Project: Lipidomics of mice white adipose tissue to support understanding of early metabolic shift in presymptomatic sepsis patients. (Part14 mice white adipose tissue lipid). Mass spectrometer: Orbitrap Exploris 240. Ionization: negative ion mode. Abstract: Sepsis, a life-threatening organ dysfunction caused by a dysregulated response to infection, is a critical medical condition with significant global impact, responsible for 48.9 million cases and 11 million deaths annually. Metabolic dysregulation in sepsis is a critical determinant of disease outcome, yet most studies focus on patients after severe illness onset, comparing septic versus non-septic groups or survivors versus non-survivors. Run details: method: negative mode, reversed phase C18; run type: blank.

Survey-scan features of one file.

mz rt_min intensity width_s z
581.527 14.20 1.8e5 6 -
1419.242 14.20 1.7e5 6 -
389.077 14.20 1.7e5 7 -
1328.211 14.20 1.5e5 3 -
595.100 14.20 1.5e5 6 -
330.837 14.20 1.4e5 3 -
1175.285 14.20 1.3e5 8 -
731.177 14.20 1.2e5 6 -
1266.229 14.21 8.2e5 8 1
201.071 14.21 3.8e5 3 -
1463.195 14.21 2.6e5 8 1
1270.228 14.21 2.5e5 5 -
227.495 14.21 2.0e5 6 -
1474.124 14.21 1.9e5 5 1
1378.242 14.21 1.9e5 3 -
1356.288 14.21 1.7e5 5 1
377.272 14.21 1.6e5 15 -
1212.258 14.21 1.4e5 9 -
1039.217 14.21 1.4e5 8 -
424.911 14.21 1.3e5 6 -
374.905 14.21 1.1e5 7 -
1407.184 14.22 4.8e5 6 1
445.084 14.22 4.4e5 5 1
1337.271 14.22 3.9e5 4 -
1129.263 14.22 3.2e5 5 1
1420.246 14.23 8.3e5 6 1
1174.290 14.23 1.5e5 3 -
817.158 14.23 1.4e5 3 1
205.988 14.23 1.3e5 44 -
1211.256 14.24 3.9e5 8 -
1462.197 14.24 3.6e5 8 -
1244.243 14.24 1.8e5 6 -
395.908 14.24 1.0e5 12 -
685.543 14.25 5.5e5 4 1
893.155 14.25 5.2e5 8 1
1425.170 14.25 3.8e5 5 -
1429.114 14.25 3.3e5 11 1
1297.224 14.25 2.7e5 10 -
1444.243 14.25 2.0e5 4 1
225.897 14.25 1.6e5 12 -
